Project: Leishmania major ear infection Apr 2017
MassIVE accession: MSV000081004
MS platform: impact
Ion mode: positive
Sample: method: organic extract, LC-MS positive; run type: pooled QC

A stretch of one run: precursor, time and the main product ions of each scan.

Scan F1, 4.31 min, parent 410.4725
(86.1039;17); (87.1090;7); (104.1167;6); (125.0130;6); (172.9556;14); (180.9617;14); (184.0768;8); (190.9672;14); (264.2711;6); (318.1953;8); (323.0964;7); (339.2278;10); (357.2371;7); (368.8878;6); (375.9196;7); (376.3673;7); (376.8685;7); (410.4751;100)

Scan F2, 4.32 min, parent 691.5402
(86.1043;38); (88.0458;1); (98.9893;4); (104.1131;6); (125.0064;25); (133.1241;1); (140.0709;1); (151.1185;1); (154.9466;1); (177.1179;1); (184.0776;100); (185.0838;7); (192.9653;1); (247.0989;2); (261.1143;2); (268.2764;2); (342.9624;1); (405.9838;2)

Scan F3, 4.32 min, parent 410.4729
(79.0640;9); (86.1025;13); (88.0473;7); (113.0088;13); (125.0062;17); (136.9373;10); (154.9467;12); (159.0355;6); (162.0355;8); (172.9567;20); (184.0794;15); (190.9660;8); (196.9919;7); (230.0233;10); (279.1273;7); (325.8817;8); (347.3434;7); (410.4734;100)

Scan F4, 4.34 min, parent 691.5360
(83.0590;1); (83.9930;1); (86.1036;27); (87.1088;3); (98.9886;2); (104.1127;5); (109.0266;2); (124.9795;1); (125.0055;31); (127.0112;2); (147.0928;2); (184.0774;100); (185.0804;6); (186.0744;2); (275.1133;1); (487.2762;2); (494.8051;2); (691.5432;3)

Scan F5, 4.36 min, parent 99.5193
(76.9409;15); (84.9523;8); (87.9426;6); (88.0112;16); (88.0340;21); (90.0108;14); (97.0176;100); (98.0172;24)

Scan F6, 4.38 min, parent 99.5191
(74.9465;19); (76.9407;19); (79.0063;21); (88.0130;81); (89.0078;38); (92.9544;51); (95.9574;9); (97.0170;100); (98.0156;31)

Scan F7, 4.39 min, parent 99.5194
(74.9427;14); (79.9215;13); (88.0120;32); (88.0325;12); (92.9564;15); (93.0078;8); (94.9494;20); (97.0168;100); (97.0381;40); (98.0125;19)

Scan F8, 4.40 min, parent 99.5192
(74.9446;8); (86.9086;5); (88.0129;31); (89.0110;20); (94.9497;5); (97.0168;100); (98.0165;5)

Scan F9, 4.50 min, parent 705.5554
(79.0605;1); (81.0762;2); (86.1037;22); (87.1071;1); (98.9908;1); (104.1125;3); (109.1116;1); (125.0064;16); (126.0109;1); (166.0648;1); (184.0777;100); (185.0811;6); (334.8951;1); (339.2882;1)

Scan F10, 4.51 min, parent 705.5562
(86.1038;30); (87.1072;1); (98.9915;2); (104.1133;4); (125.0056;27); (184.0780;100); (185.0811;8); (705.5532;3)

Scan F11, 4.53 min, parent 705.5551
(86.1034;28); (87.1069;2); (104.1131;4); (125.0056;25); (143.0149;1); (184.0777;100); (185.0813;6)

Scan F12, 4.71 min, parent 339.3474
(79.0611;27); (81.0764;67); (83.0568;45); (83.0923;100); (85.1085;31); (86.1033;35); (91.0613;25); (95.0928;69); (97.0685;30); (97.1085;32); (100.0833;26); (107.0950;30); (142.1685;30); (149.1379;35); (156.1429;32); (298.3186;31); (321.3181;64); (339.3489;34)

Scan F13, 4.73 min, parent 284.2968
(74.9483;9); (81.0795;10); (84.0857;27); (85.1102;10); (117.9840;11); (123.1243;10); (130.1250;9); (135.1171;13); (136.9360;12); (148.9908;9); (154.9496;11); (157.1151;9); (176.9883;11); (192.9610;15); (210.8748;9); (230.1684;15); (262.9041;14); (284.2997;100)

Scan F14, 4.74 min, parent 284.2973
(83.0917;20); (84.0870;25); (98.0998;12); (115.9706;14); (116.9784;9); (121.0869;8); (151.9836;12); (157.0743;15); (172.9462;9); (185.0986;12); (226.8850;10); (229.9029;12); (238.9168;11); (248.9731;10); (249.8994;6); (261.8958;8); (266.2903;10); (284.2972;100)

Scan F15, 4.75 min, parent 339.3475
(79.0594;43); (83.0930;100); (84.0932;37); (93.0767;60); (95.0917;65); (111.0622;32); (111.0871;71); (114.0963;32); (123.1219;28); (137.1412;35); (151.1364;34); (156.1488;30); (163.1508;30); (184.0255;33); (198.1886;32); (233.2259;29); (303.3065;66); (321.3195;99)

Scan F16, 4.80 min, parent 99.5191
(74.9459;50); (87.0124;20); (88.0167;37); (89.0117;37); (92.9506;39); (95.0429;13); (97.0174;100); (98.0134;53)

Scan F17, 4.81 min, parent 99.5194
(88.0126;82); (89.0087;10); (94.9479;7); (96.1349;8); (97.0156;100); (98.0138;55)

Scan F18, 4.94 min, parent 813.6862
(79.0619;1); (81.0785;2); (86.1035;15); (87.1070;2); (95.0906;1); (104.1155;1); (119.0880;1); (125.0050;13); (133.1065;2); (184.0776;100); (185.0795;4); (208.0015;2); (341.3081;2); (342.3130;2); (627.5352;1)

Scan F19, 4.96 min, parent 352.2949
(81.0658;18); (82.0700;44); (86.1027;100); (87.1073;13); (88.0479;20); (93.0766;17); (98.9891;69); (109.0930;10); (125.0047;74); (184.0761;82); (184.1105;11); (185.0801;10); (217.8668;10); (230.1446;10); (264.2725;97); (265.2779;32); (293.8838;9); (324.2275;10)

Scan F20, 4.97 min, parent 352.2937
(79.0619;7); (86.1037;54); (93.0749;10); (95.0808;14); (98.9905;16); (104.1107;9); (107.0920;8); (125.0057;31); (143.0114;7); (173.0073;7); (174.9985;8); (176.0679;6); (184.0772;100); (185.0724;8); (254.7785;5); (264.2708;50); (265.2153;6); (265.2832;6)

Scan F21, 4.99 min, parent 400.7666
(86.1029;97); (101.9967;16); (102.0975;34); (125.0072;32); (136.9416;13); (149.0193;14); (172.0326;15); (182.0061;14); (184.0771;100); (185.0832;16); (198.9706;14); (211.0111;13); (246.0751;19); (260.0289;14); (264.2683;15); (356.2234;18); (372.7568;17); (389.2581;17)

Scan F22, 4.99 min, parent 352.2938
(79.0595;11); (82.0734;30); (86.1031;49); (93.0752;6); (94.0719;6); (98.9906;13); (104.1158;7); (125.0071;62); (143.0176;6); (153.1524;6); (184.0774;100); (185.0836;15); (210.9509;6); (257.2659;9); (264.2223;7); (264.2711;51); (265.2770;15); (329.8971;7)

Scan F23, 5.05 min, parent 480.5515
(102.1027;5); (159.0367;5); (161.0178;5); (172.9562;12); (181.0346;6); (184.0785;20); (205.9189;5); (228.2693;8); (230.9489;4); (233.9329;5); (249.0437;4); (278.9373;4); (308.2986;8); (315.2032;5); (340.3075;7); (387.2758;5); (434.8094;5); (480.5506;100)

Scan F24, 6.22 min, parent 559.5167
(85.0327;3); (87.0521;5); (124.0860;5); (125.0988;4); (173.0411;5); (184.8938;4); (198.8702;2); (251.0529;5); (254.2668;4); (297.1574;3); (300.8784;4); (310.3173;2); (342.8481;4); (386.8088;3); (398.4574;3); (411.2704;3); (480.6696;5); (559.5173;100)

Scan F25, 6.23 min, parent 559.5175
(87.0508;8); (99.0863;4); (111.0657;5); (123.0873;5); (183.1407;3); (189.1320;5); (222.9340;3); (307.1220;5); (335.8607;5); (390.2838;3); (402.3178;4); (516.3293;5); (517.1904;2); (538.5223;4); (556.4346;3); (559.5201;100)

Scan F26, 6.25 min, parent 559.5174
(77.0255;5); (87.0483;17); (156.9697;3); (242.2895;4); (280.8597;5); (282.2891;5); (283.0463;7); (283.2796;4); (299.1677;3); (320.9152;4); (357.1878;4); (401.8388;4); (461.3232;7); (469.3257;4); (515.3322;4); (524.1924;5); (537.3665;5); (559.5179;100)

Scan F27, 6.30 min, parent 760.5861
(86.1033;19); (87.1062;2); (98.9915;1); (104.1132;2); (125.0052;17); (146.9870;1); (184.0777;100); (185.0800;6); (760.5812;2)

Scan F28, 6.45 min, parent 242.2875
(85.1071;8); (95.0264;8); (111.0289;14); (113.0653;7); (129.0537;9); (150.1046;4); (185.1104;5); (228.9345;10); (242.2885;100)

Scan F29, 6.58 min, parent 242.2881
(107.0661;11); (147.0529;8); (157.0947;13); (171.0381;9); (223.1442;10); (242.2878;100)

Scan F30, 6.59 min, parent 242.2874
(83.0720;8); (83.0935;9); (97.0190;8); (113.0215;6); (115.0196;6); (123.0861;7); (129.0518;9); (130.0586;20); (225.1484;6); (242.2863;100)

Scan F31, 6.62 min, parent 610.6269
(81.0786;3); (108.1097;3); (281.2978;12); (282.2822;100); (283.2845;23); (284.2947;3); (286.9994;2); (299.3098;15); (300.3110;4); (309.2959;3); (309.3274;9); (310.2416;3); (310.3135;87); (311.3152;22); (327.3339;16); (328.3289;4); (565.5805;3); (594.5780;3)

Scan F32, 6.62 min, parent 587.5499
(83.0984;10); (127.0650;6); (236.0641;4); (262.2600;5); (282.2789;19); (283.2853;22); (284.2896;10); (285.2491;4); (397.2929;6); (414.9262;5); (429.2754;5); (451.3651;4); (521.4769;4); (553.8519;4); (566.2637;4); (571.4537;6); (585.4094;4); (587.5493;100)

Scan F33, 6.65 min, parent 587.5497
(109.1090;13); (124.0875;9); (124.9446;5); (184.0263;7); (254.2480;5); (265.8098;7); (266.2541;6); (281.2756;5); (282.2949;5); (284.2881;16); (300.2911;5); (310.3275;7); (311.3176;5); (371.2352;5); (372.2458;6); (475.8154;5); (584.8731;6); (587.5535;100)

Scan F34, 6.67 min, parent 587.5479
(83.0547;5); (83.0922;4); (137.1113;4); (180.8223;6); (184.1039;3); (222.9275;4); (225.1032;3); (282.2771;7); (283.2852;17); (296.2000;4); (300.3060;3); (363.8587;3); (371.2247;4); (402.7925;4); (427.2732;6); (448.9702;3); (565.0592;4); (587.5511;100)

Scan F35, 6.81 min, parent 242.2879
(111.0305;8); (115.0372;4); (129.0502;7); (135.0582;11); (139.0607;6); (224.1648;9); (242.2868;100)

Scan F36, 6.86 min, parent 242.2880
(79.0072;5); (82.0726;9); (112.0371;13); (116.0231;9); (129.0524;33); (130.0540;12); (172.1060;10); (200.2322;12); (226.1649;7); (242.2887;100)

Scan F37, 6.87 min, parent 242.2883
(79.0292;7); (85.1102;7); (94.0396;10); (113.0004;8); (127.0383;10); (128.0419;8); (129.0417;7); (145.0481;12); (147.0342;4); (147.0937;6); (173.1263;12); (207.1279;6); (242.2868;100)

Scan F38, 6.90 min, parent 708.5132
(184.0772;20); (251.0495;24); (264.2640;12); (327.0828;38); (328.0868;15); (383.1406;70); (384.1485;15); (439.2053;100); (440.2010;26); (441.2057;14); (495.2642;68); (496.2679;16); (551.3331;43); (553.3446;11); (607.3936;19); (608.3994;16); (663.4510;23); (664.4557;23)

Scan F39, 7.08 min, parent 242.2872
(107.0678;5); (113.0271;8); (115.0197;10); (116.9763;9); (131.0320;8); (175.0340;12); (215.1079;9); (225.0993;7); (242.2854;100)

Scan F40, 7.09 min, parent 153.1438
(93.0647;6); (94.0724;7); (96.0866;18); (109.0830;8); (110.0928;9); (111.0947;9); (124.0933;11); (138.0864;8); (153.1436;100)

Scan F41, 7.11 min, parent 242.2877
(95.0135;5); (111.0386;7); (112.0382;5); (113.0282;22); (116.0854;11); (124.0907;12); (127.0390;7); (129.0275;6); (129.0559;14); (160.0876;7); (161.1037;8); (242.2880;100)

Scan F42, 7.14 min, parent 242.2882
(85.0189;5); (85.1035;8); (115.0186;8); (127.0380;9); (128.1511;7); (129.0523;19); (131.0323;8); (132.0434;13); (183.1419;7); (203.0021;10); (242.2878;100)

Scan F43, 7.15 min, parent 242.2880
(85.1085;7); (111.0423;12); (113.0199;9); (121.0824;8); (128.1479;5); (129.0487;12); (132.0515;8); (145.0510;5); (186.0862;7); (201.1219;5); (223.1689;7); (242.2879;100)

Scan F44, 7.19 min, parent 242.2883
(127.0417;13); (129.0562;37); (161.0593;14); (169.0795;11); (225.1528;10); (228.0839;10); (242.2881;100)

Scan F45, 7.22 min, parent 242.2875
(83.0932;9); (84.0719;8); (111.0500;5); (114.9850;6); (121.0837;7); (129.0512;16); (131.0312;5); (145.0460;9); (147.0429;9); (157.1881;7); (242.2884;100)

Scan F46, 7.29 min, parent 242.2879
(75.0332;9); (79.0286;15); (85.1086;17); (98.1103;11); (111.0336;7); (113.0207;13); (124.0733;11); (129.0542;10); (145.0487;7); (147.0349;10); (189.1056;7); (225.1019;8); (242.2881;100)

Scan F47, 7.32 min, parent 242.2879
(95.0237;6); (111.0412;6); (113.0261;5); (129.0503;6); (143.0637;7); (242.2887;100)

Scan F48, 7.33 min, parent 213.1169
(82.0809;13); (83.0912;9); (93.0716;9); (94.0731;37); (107.0660;9); (113.1174;10); (117.0793;5); (119.0140;18); (129.0542;9); (130.0567;17); (132.0730;12); (145.0470;24); (172.0912;9); (173.1106;6); (186.0580;7); (194.0932;13); (195.0985;12); (213.1173;100)

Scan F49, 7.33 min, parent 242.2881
(95.0218;8); (129.0504;18); (158.0759;6); (160.0892;6); (161.0316;7); (203.0958;5); (226.1408;4); (242.2865;100)

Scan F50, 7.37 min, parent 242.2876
(107.0698;10); (111.0425;8); (113.0242;22); (119.0639;9); (129.0467;18); (130.0498;10); (145.0512;13); (160.0864;8); (177.1037;6); (187.0975;9); (189.1175;10); (242.2876;100)

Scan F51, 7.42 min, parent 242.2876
(79.0089;9); (95.0238;8); (99.1210;7); (107.0678;8); (113.0207;7); (160.0931;10); (169.0641;8); (223.1628;5); (242.2876;100)

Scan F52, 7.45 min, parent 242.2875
(79.0613;13); (85.1112;8); (113.0207;26); (129.0541;26); (138.0987;15); (145.0498;6); (162.1063;10); (184.0811;12); (199.1307;11); (201.0837;11); (242.2853;100)

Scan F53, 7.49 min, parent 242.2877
(83.0790;6); (93.0337;9); (111.0420;3); (115.0164;6); (129.0482;6); (145.0606;7); (182.0899;6); (193.0898;6); (197.1129;5); (242.2876;100)

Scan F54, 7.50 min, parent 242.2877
(85.1047;7); (94.0402;14); (129.0500;5); (131.0320;5); (137.9753;8); (147.0410;4); (149.0856;5); (160.0934;6); (165.0224;5); (184.9827;6); (186.0628;5); (242.2867;100)

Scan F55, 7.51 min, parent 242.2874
(85.1098;10); (129.0568;29); (133.0258;9); (150.0683;13); (186.0872;5); (202.1295;12); (242.2881;100)

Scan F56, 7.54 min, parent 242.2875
(95.0130;6); (97.1084;4); (106.9434;6); (113.0207;7); (115.0304;5); (129.0526;13); (147.0449;8); (153.0959;6); (242.2880;100)

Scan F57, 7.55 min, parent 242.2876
(78.0103;6); (85.0953;5); (85.1079;7); (95.0085;5); (115.0370;8); (123.0853;6); (129.0528;11); (146.0411;11); (160.0883;6); (200.0809;9); (242.2857;100)

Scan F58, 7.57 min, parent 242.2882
(85.1106;5); (86.0859;8); (95.0138;8); (113.0234;9); (127.0390;13); (129.0520;4); (133.0262;6); (145.0473;6); (147.0430;10); (179.0473;10); (227.0906;6); (242.2885;100)

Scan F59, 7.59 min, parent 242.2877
(85.1049;8); (95.0128;19); (111.0494;7); (113.0206;15); (118.0340;5); (127.0540;8); (145.0428;7); (158.0616;9); (242.2873;100)

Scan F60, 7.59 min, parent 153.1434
(84.0672;7); (96.0877;18); (105.0766;12); (125.1140;4); (137.1140;7); (153.1438;100)

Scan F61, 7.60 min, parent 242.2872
(84.0915;8); (85.1107;9); (93.0398;14); (113.0194;7); (129.0359;6); (129.0503;16); (133.0282;6); (159.0865;5); (160.0871;7); (165.0858;11); (170.0943;7); (225.1514;9); (242.2886;100)

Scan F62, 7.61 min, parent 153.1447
(79.0619;13); (96.0757;10); (107.0938;14); (137.1020;13); (153.1432;100)

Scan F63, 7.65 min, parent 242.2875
(79.0287;9); (85.1075;14); (88.0799;11); (113.0196;6); (115.0064;7); (129.0462;14); (131.0313;18); (133.0256;7); (149.0380;9); (221.1046;7); (242.2877;100)

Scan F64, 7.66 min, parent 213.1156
(93.0617;7); (95.0584;10); (105.0513;10); (113.0220;9); (124.1139;7); (129.0514;20); (130.1009;10); (159.2070;10); (173.0983;6); (183.0925;10); (195.1039;9); (196.1384;10); (213.1184;100)

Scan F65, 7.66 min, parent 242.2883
(84.0505;3); (85.1060;7); (111.0429;11); (113.0232;10); (120.0357;4); (129.0523;7); (131.0330;7); (134.0765;7); (145.0515;5); (147.0471;7); (169.1824;7); (206.1726;5); (206.9304;3); (215.1219;4); (227.1029;6); (242.2884;100)

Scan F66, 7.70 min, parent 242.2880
(75.0358;10); (83.0947;5); (104.1386;8); (113.0224;18); (127.0364;9); (129.0521;19); (131.0283;13); (143.9783;7); (145.0488;6); (163.1001;5); (179.1219;8); (226.1268;6); (242.2899;100)

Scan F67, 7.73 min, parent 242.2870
(77.0124;5); (83.0922;4); (98.1091;6); (111.0430;6); (129.0540;11); (137.0493;5); (145.0428;6); (182.0911;6); (242.2881;100)

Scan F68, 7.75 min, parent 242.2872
(85.1087;7); (102.0228;5); (124.0961;12); (125.0325;7); (127.0367;10); (129.0506;9); (145.0461;12); (172.0931;8); (177.0872;6); (184.1197;7); (207.1323;10); (216.1225;6); (223.1643;18); (242.2888;100)

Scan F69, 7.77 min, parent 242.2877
(83.0907;10); (95.0259;11); (96.0730;8); (100.1189;7); (101.9879;10); (111.0478;17); (113.0242;14); (129.0567;18); (131.0311;10); (210.8821;8); (242.2879;100)

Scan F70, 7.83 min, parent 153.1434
(79.0625;13); (96.0924;14); (110.0770;22); (111.0994;17); (112.0887;13); (123.0936;12); (125.1024;12); (153.1449;100)

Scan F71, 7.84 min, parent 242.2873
(85.1098;14); (107.0659;7); (107.0864;10); (129.0518;8); (147.0271;6); (242.2885;100)

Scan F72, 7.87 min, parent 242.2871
(82.0558;10); (119.0883;5); (129.0513;8); (145.0482;15); (148.0778;8); (160.0958;10); (185.0862;8); (223.1602;9); (225.1396;8); (242.2872;100)

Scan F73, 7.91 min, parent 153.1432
(96.0882;12); (98.0881;6); (109.0796;6); (124.0977;4); (125.1142;6); (153.1428;100)

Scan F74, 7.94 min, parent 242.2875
(129.0524;12); (133.0262;11); (145.0515;14); (147.0442;12); (169.1382;7); (184.0797;7); (199.0990;7); (222.7802;7); (242.2865;100)
